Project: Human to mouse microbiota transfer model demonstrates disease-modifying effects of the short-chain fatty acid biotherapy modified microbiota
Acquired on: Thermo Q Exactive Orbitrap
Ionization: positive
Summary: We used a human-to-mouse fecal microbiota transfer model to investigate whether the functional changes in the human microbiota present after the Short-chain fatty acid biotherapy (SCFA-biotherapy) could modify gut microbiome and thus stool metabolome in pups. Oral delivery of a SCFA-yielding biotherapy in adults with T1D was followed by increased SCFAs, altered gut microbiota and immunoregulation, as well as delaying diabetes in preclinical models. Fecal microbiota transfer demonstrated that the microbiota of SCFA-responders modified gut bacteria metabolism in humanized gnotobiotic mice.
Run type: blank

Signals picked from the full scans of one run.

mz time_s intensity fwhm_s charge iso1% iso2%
453.8457 1652 6.6e6 59 1 11 -
340.3031 1652 2.3e6 59 - - -
172.1336 1652 2.2e6 51 - - -
453.4104 1652 1.7e6 40 - - -
228.2324 1652 1.5e6 22 - - -
209.1653 1652 1.5e6 25 - - -
100.0758 1652 6.5e5 22 - - -
361.1842 1652 6.1e5 25 - - -
256.2639 1652 5.5e5 20 - - -
85.1893 1652 5.4e5 51 - - -
216.1962 1652 4.8e5 21 - - -
227.1759 1652 1.3e8 27 - - -
200.2015 1652 6.0e6 20 1 14 -
475.3258 1652 2.4e6 40 1 34 -
498.3436 1652 1.4e6 20 - - -
316.1888 1652 1.4e6 21 - - -
238.1444 1652 1.3e6 28 - - -
85.0640 1652 1.2e6 63 - - -
401.2479 1652 1.0e6 27 - - -
248.1649 1652 9.8e5 23 - - -
247.1809 1652 8.6e5 16 - - -
337.1985 1652 8.1e5 46 - - -
109.1014 1652 7.2e5 10 - - -
113.3347 1652 6.9e5 27 - - -
261.1599 1652 5.6e5 25 - - -
239.1753 1652 5.3e5 21 - - -
191.1647 1652 5.1e5 14 - - -
113.0711 1652 4.7e5 27 - - -
181.0975 1652 4.3e5 6 - - -
340.2597 1653 3.9e8 61 2 42 -
453.3443 1653 2.4e8 49 1 28 -
679.5119 1653 7.4e7 57 1 42 10
696.5388 1653 9.7e6 49 1 46 12
701.4947 1653 2.8e6 38 - - -
238.1807 1653 1.4e6 29 - - -
498.4022 1653 1.1e6 19 - - -
123.0555 1653 1.1e6 28 - - -
197.1291 1653 8.4e5 27 - - -
210.1858 1653 7.8e5 24 - - -
353.2071 1653 7.4e5 19 - - -
